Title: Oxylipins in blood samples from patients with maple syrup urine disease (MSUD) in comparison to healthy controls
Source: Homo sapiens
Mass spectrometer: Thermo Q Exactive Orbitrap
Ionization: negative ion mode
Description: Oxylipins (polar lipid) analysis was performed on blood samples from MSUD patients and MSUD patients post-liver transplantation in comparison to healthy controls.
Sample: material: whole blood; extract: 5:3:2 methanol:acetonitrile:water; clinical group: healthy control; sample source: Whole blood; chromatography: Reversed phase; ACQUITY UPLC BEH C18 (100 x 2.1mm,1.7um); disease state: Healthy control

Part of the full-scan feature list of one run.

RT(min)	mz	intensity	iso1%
2.28	158.975	2.2e6	-
2.28	171.102	5.3e5	10
2.31	145.086	7.8e5	8
2.31	143.107	6.6e5	9
2.31	134.046	2.9e6	-
2.31	112.984	2.4e6	3
2.31	158.975	2.3e6	-
2.36	162.055	2.0e6	10
2.37	407.208	1.4e6	25
2.39	201.113	5.3e5	-
2.43	313.120	1.8e6	18
2.43	213.113	6.3e5	12
2.45	413.201	8.5e5	19
2.45	271.109	7.0e5	17
2.48	159.102	5.3e5	12
2.57	134.046	2.7e6	-
2.57	158.975	2.2e6	-
2.57	157.086	7.7e5	8
2.59	313.120	4.5e6	19
2.64	158.976	2.2e6	-
2.64	174.955	5.7e6	-
2.66	208.061	2.8e6	11
2.66	164.071	2.6e6	9
2.67	367.159	9.1e6	21
2.68	192.066	5.7e5	12
2.69	313.120	4.4e6	18
2.71	427.216	5.7e5	23
2.78	369.174	2.6e6	20
2.79	242.176	3.6e6	15
2.80	159.102	7.1e5	9
2.84	397.206	8.4e5	24
2.86	510.253	7.7e5	29
2.87	254.623	1.4e6	30
2.92	171.138	1.1e6	11
2.92	221.082	1.0e6	13
2.94	369.174	7.3e6	21
2.94	565.302	6.1e5	31
2.95	267.114	8.6e5	19
2.97	158.975	2.2e6	-
3.02	613.360	5.1e5	36
3.03	659.172	8.2e5	41
3.03	267.114	1.8e6	17
3.05	229.144	1.3e6	13
3.05	624.340	7.6e5	35
3.05	311.666	6.6e5	36
3.08	241.144	1.1e6	15
3.09	239.092	5.4e6	14
3.09	195.102	6.7e5	10
3.10	511.291	5.7e5	29
3.10	329.086	5.6e5	19
3.14	134.046	2.1e6	-
3.17	116.927	5.8e6	-
3.17	189.007	1.2e6	7
3.18	443.156	6.7e5	23
3.18	631.242	1.6e6	37
3.23	134.046	1.9e6	-
3.26	446.292	7.2e5	30
3.35	244.138	6.2e5	16
3.37	185.118	5.9e5	10
3.37	239.059	1.2e7	2
3.37	223.028	7.5e6	3
3.37	240.058	1.5e6	10
3.37	224.027	9.6e5	9
3.40	255.631	2.6e6	30
3.40	512.269	2.1e6	30
3.43	243.160	5.7e5	14
3.45	183.138	7.4e5	11
3.46	267.114	1.3e6	19
3.46	116.927	5.3e6	-
3.47	187.133	1.1e6	11
3.50	165.091	5.6e5	10
3.54	116.927	4.9e6	-
3.59	116.927	5.1e6	-
3.59	162.892	7.6e5	-
3.62	447.135	1.4e6	22
3.62	505.209	6.8e5	28
3.68	449.150	6.2e5	20
3.69	448.307	4.2e6	29
3.72	459.203	1.9e6	27
3.72	143.107	5.4e5	10
3.73	158.975	2.5e6	-
3.73	293.176	1.9e6	18
3.76	257.176	7.5e5	15
3.76	283.111	5.2e5	16
3.77	187.133	8.1e5	12
3.82	448.307	1.8e6	29
3.84	459.203	5.0e6	27
3.84	194.082	1.2e6	10
3.84	213.149	7.6e5	14
3.85	267.124	1.6e7	15
3.85	223.134	1.2e6	14
3.85	289.106	8.8e5	16
3.85	335.112	7.3e5	16
3.86	387.287	6.0e5	21
3.89	431.184	8.8e6	22
3.89	421.156	7.5e5	18
3.95	507.224	6.8e6	29
3.95	529.206	1.1e6	29
4.00	157.122	1.9e6	10
4.01	463.307	6.4e5	33
4.02	169.122	2.7e6	11
4.02	313.079	9.0e5	-
4.07	447.276	1.2e6	29
4.09	116.927	4.5e6	-
4.09	248.080	2.8e6	27
4.09	158.975	2.6e6	-
4.09	215.165	1.3e6	13
4.09	115.919	1.2e6	2
4.09	239.165	1.0e6	14
4.09	350.211	9.6e5	17
4.09	153.039	6.3e5	-
4.09	233.155	6.3e5	16
4.10	309.207	6.8e5	19
4.11	285.207	6.8e5	20
4.11	391.286	1.4e6	27
4.11	437.291	5.1e5	27
4.12	295.228	1.8e6	19
4.13	279.233	1.4e6	19
4.13	468.333	1.6e6	28
4.14	277.145	8.1e5	18
4.14	429.301	7.4e5	28
4.14	475.307	7.0e5	26
4.16	534.985	5.4e5	12
4.18	271.228	6.7e5	17
4.19	376.226	3.2e6	20
4.23	507.224	8.3e5	29
4.23	315.254	5.5e5	19
4.26	171.138	2.2e6	11
4.26	492.355	6.7e5	28
4.27	311.223	2.4e6	19
4.28	512.300	8.0e5	24
4.28	444.333	1.4e6	29
4.28	195.138	7.9e5	13
4.29	255.233	1.2e6	16
4.30	295.228	1.2e6	19
4.31	586.315	2.2e6	31
4.31	112.984	1.5e6	-
4.33	265.148	2.7e7	12
4.33	453.322	8.1e5	31
4.35	158.974	2.5e6	-
4.35	562.315	1.2e6	30
4.35	241.181	1.1e6	15
4.35	297.153	7.2e6	17
4.35	470.349	3.4e6	28
4.35	281.249	2.5e6	18
4.35	538.336	1.0e6	28
4.36	297.244	1.4e6	20
4.37	498.263	8.9e5	25
4.38	512.299	5.5e6	26
4.38	580.287	5.7e5	30
4.40	449.255	8.9e5	27
4.41	112.984	1.8e6	-
4.41	453.323	8.0e5	27
4.44	612.331	9.6e5	36
4.46	319.228	2.8e6	22
4.48	538.315	5.2e6	28
4.48	197.154	1.3e6	14
4.48	313.239	6.9e5	20
4.48	606.303	5.6e5	29
4.50	588.331	6.4e6	33
4.50	656.319	6.6e5	32
4.52	612.331	5.0e6	34
4.52	524.278	1.3e6	29
4.52	564.331	1.7e7	30
4.52	632.318	1.6e6	31
4.52	556.326	8.9e5	29
4.52	554.302	7.6e5	34
4.53	504.310	5.2e5	29
4.54	309.174	8.6e6	15
4.56	378.242	1.7e7	20
4.56	446.229	1.6e6	22
4.56	297.244	7.8e5	20
4.57	500.279	4.2e6	27
4.58	588.331	2.8e7	32
4.58	116.927	3.3e6	-
4.58	656.319	2.2e6	33
4.58	578.302	1.1e6	27
4.58	528.309	9.3e5	26
4.59	524.278	6.4e6	30
4.59	158.974	2.6e6	-
4.59	243.196	6.2e5	17
4.59	100.932	5.6e5	-
4.59	197.154	5.6e5	14
4.60	279.164	9.3e5	14
4.61	311.169	1.6e7	18
4.61	476.278	2.2e6	23
4.61	544.268	1.5e6	28
4.61	619.289	6.6e5	32
4.62	633.322	8.9e5	-
4.62	504.309	2.1e6	30
4.63	564.331	5.8e7	30
4.63	353.200	5.2e6	18
4.63	554.302	2.1e6	30
4.63	526.315	1.7e6	25
4.63	632.318	3.0e6	-
4.66	500.278	2.4e7	27
4.66	568.267	2.1e6	29
4.66	311.202	1.6e6	20
4.66	421.227	6.4e5	19
4.66	397.227	3.4e6	22
